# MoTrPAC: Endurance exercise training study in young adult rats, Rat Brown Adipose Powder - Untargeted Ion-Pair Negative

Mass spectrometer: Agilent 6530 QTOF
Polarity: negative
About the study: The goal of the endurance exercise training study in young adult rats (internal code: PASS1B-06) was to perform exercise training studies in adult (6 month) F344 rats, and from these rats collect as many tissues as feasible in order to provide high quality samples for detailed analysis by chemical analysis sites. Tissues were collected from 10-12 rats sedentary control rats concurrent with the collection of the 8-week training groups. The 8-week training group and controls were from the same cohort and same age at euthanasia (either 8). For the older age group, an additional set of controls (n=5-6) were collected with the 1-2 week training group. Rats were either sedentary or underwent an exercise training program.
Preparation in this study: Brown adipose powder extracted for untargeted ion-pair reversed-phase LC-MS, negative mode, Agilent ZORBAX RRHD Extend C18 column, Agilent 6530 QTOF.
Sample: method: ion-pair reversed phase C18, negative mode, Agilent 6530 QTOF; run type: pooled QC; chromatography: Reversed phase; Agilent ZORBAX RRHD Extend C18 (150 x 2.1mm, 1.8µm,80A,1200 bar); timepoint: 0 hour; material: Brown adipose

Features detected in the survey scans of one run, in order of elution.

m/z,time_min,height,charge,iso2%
608.394,16.12,3.3e3,1,-
313.172,16.14,2.9e3,-,-
537.489,16.16,9.7e3,1,-
1180.194,16.16,9.1e3,1,12
559.470,16.16,6.8e3,1,-
854.627,16.17,3.6e3,1,-
460.186,16.17,2.5e3,-,-
732.454,16.17,2.4e3,-,-
416.242,16.19,8.7e3,1,-
413.267,16.19,7.5e3,1,-
889.589,16.19,3.9e3,1,-
533.207,16.19,3.3e3,-,-
527.259,16.19,2.6e3,-,-
669.457,16.19,2.6e3,-,-
939.740,16.19,2.5e3,1,-
613.526,16.19,2.5e3,-,-
670.463,16.21,1.1e4,1,11
889.723,16.21,9.0e3,1,18
886.613,16.21,4.0e3,-,-
530.233,16.21,4.0e3,1,-
752.466,16.21,3.6e3,1,-
717.505,16.21,3.3e3,-,-
971.726,16.21,2.7e3,-,-
749.492,16.21,2.5e3,1,-
451.204,16.22,1.0e4,1,-
463.160,16.22,9.0e3,1,46
611.544,16.22,4.6e3,1,-
536.183,16.22,2.5e3,-,-
771.480,16.26,2.2e3,1,-
684.345,16.27,2.4e3,-,-
549.292,16.29,6.0e3,-,-
578.350,16.29,5.2e3,1,-
804.225,16.29,2.9e3,1,-
974.183,16.29,2.7e3,-,-
889.202,16.29,2.6e3,-,-
634.270,16.31,4.4e3,1,-
719.248,16.31,4.2e3,1,-
373.296,16.32,2.8e3,-,-
439.329,16.34,4.0e3,-,-
569.357,16.34,3.1e3,-,-
418.300,16.36,2.7e3,-,-
351.251,16.37,2.9e3,-,-
492.319,16.39,3.5e3,-,-
935.523,16.39,2.6e3,-,-
445.368,16.41,6.6e3,1,-
604.364,16.41,5.7e3,-,-
708.326,16.41,2.8e3,1,-
444.316,16.42,3.8e3,1,-
443.247,16.42,2.6e3,1,-
392.242,16.44,7.8e3,1,-
389.268,16.44,6.7e3,1,-
386.328,16.44,4.1e3,1,-
467.287,16.44,3.6e3,1,31
580.116,16.44,2.5e3,-,-
596.393,16.46,4.8e3,1,15
357.280,16.47,3.2e3,-,-
132.924,16.49,2.3e3,-,-
867.536,16.51,3.7e3,-,-
351.251,16.52,4.5e3,-,-
354.226,16.52,3.5e3,-,-
547.360,16.52,2.2e3,-,-
417.322,16.54,2.5e3,-,-
493.327,16.57,3.4e3,-,-
494.329,16.57,3.2e3,-,-
772.513,16.57,2.4e3,1,-
748.484,16.59,3.3e3,1,-
848.558,16.59,2.8e3,-,-
445.369,16.59,2.2e3,-,-
459.331,16.61,3.5e3,-,-
571.372,16.61,3.0e3,1,-
572.312,16.66,2.8e3,1,36
544.281,16.71,5.0e3,1,-
415.324,16.79,2.6e3,-,-
333.280,16.81,6.0e3,1,-
636.336,16.82,7.7e3,1,-
721.313,16.84,5.1e3,1,-
806.291,16.84,5.1e3,1,-
891.269,16.84,3.8e3,1,-
976.246,16.84,2.6e3,-,-
877.557,16.84,2.5e3,-,-
1061.222,16.86,2.8e3,-,-
369.300,16.89,3.0e3,-,-
640.370,16.92,9.3e3,1,14
577.375,16.92,7.4e3,1,-
484.277,16.92,3.9e3,1,-
662.352,16.92,2.3e3,-,-
613.384,16.94,5.1e3,-,-
729.594,16.94,3.1e3,-,-
610.410,16.94,2.4e3,1,-
359.296,17.02,4.6e3,1,-
463.289,17.04,7.6e3,1,15
447.270,17.06,1.0e4,1,-
671.521,17.06,7.4e3,1,-
453.220,17.06,5.8e3,1,-
613.560,17.06,5.3e3,1,-
674.495,17.06,4.7e3,1,-
983.815,17.06,3.0e3,1,-
895.769,17.06,2.8e3,1,-
532.249,17.06,2.7e3,1,-
535.223,17.06,2.4e3,-,-
462.201,17.06,2.3e3,-,-
465.175,17.07,9.4e3,1,32
1011.862,17.07,3.7e3,-,-
1030.877,17.09,3.3e3,1,-
1029.874,17.09,3.0e3,-,-
572.311,17.12,4.4e3,1,-
593.552,17.14,6.0e3,1,-
615.533,17.14,5.0e3,1,-
1012.862,17.14,3.7e3,1,-
473.287,17.14,2.6e3,-,-
977.912,17.16,1.0e4,1,32
668.405,17.16,4.2e3,-,-
641.550,17.16,3.9e3,-,-
619.567,17.16,3.8e3,1,-
476.261,17.16,3.2e3,-,-
491.191,17.16,2.6e3,-,-
605.405,17.17,3.4e3,1,-
897.491,17.22,2.3e3,-,-
409.312,17.24,9.2e3,1,-
781.562,17.24,2.3e3,-,-
803.614,17.26,2.3e3,-,-
923.507,17.27,9.3e3,1,23
945.493,17.27,2.5e3,-,-
446.332,17.29,3.4e3,1,-
590.446,17.31,9.5e3,1,14
463.289,17.31,7.5e3,1,12
606.381,17.31,5.1e3,1,-
684.398,17.31,4.5e3,1,-
621.401,17.32,3.4e3,1,-
477.306,17.34,2.8e3,-,-
494.329,17.34,2.3e3,-,-
472.347,17.37,6.0e3,1,-
